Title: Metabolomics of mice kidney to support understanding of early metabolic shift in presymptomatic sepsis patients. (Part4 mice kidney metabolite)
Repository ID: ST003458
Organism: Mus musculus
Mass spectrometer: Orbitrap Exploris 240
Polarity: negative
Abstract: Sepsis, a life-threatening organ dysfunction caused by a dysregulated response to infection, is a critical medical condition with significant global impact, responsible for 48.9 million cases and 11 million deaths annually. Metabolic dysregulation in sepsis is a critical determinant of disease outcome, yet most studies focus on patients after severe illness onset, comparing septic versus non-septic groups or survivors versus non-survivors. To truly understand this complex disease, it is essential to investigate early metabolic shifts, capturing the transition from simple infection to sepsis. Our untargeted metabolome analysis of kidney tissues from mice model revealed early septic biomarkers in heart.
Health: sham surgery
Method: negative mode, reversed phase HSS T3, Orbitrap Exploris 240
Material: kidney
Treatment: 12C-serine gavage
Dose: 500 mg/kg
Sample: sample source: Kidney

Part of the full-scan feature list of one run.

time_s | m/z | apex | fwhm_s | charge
74 | 335.157 | 4.8e4 | 3 | -
75 | 232.094 | 3.5e5 | 4 | -
75 | 229.047 | 2.2e5 | 3 | -
75 | 288.120 | 8.5e4 | 3 | -
75 | 247.971 | 7.1e4 | 3 | -
76 | 145.931 | 3.4e5 | 11 | -
76 | 141.980 | 3.0e5 | 3 | -
76 | 399.132 | 3.0e5 | 3 | -
76 | 295.065 | 2.3e5 | 4 | -
76 | 75.009 | 2.1e5 | 7 | -
76 | 339.110 | 1.9e5 | 2 | -
76 | 396.199 | 1.6e5 | 2 | -
76 | 239.077 | 1.4e5 | 3 | -
76 | 397.116 | 8.4e4 | 4 | -
76 | 247.058 | 8.0e4 | 4 | -
76 | 117.019 | 6.8e4 | 3 | -
76 | 95.935 | 6.4e4 | 2 | -
76 | 140.988 | 6.1e4 | 3 | -
76 | 333.178 | 5.2e4 | 3 | -
76 | 140.984 | 4.7e4 | 3 | -
76 | 227.077 | 2.9e5 | 3 | -
76 | 300.130 | 2.5e5 | 3 | -
76 | 298.115 | 2.3e5 | 3 | -
76 | 143.035 | 1.5e5 | 6 | -
76 | 163.061 | 1.2e5 | 3 | -
76 | 163.941 | 5.9e4 | 9 | -
77 | 308.099 | 1.5e5 | 4 | -
77 | 321.131 | 1.5e5 | 3 | -
77 | 162.077 | 8.5e4 | 3 | -
77 | 339.026 | 7.9e4 | 3 | -
77 | 279.005 | 7.6e4 | 3 | -
78 | 71.014 | 3.8e5 | 3 | -
78 | 239.115 | 3.4e5 | 3 | -
78 | 96.970 | 3.1e5 | 15 | -
78 | 209.067 | 3.1e5 | 4 | -
78 | 142.999 | 2.6e5 | 3 | -
78 | 203.068 | 2.5e5 | 4 | -
78 | 164.039 | 2.3e5 | 3 | -
78 | 270.989 | 2.0e5 | 3 | -
78 | 87.009 | 1.9e5 | 4 | -
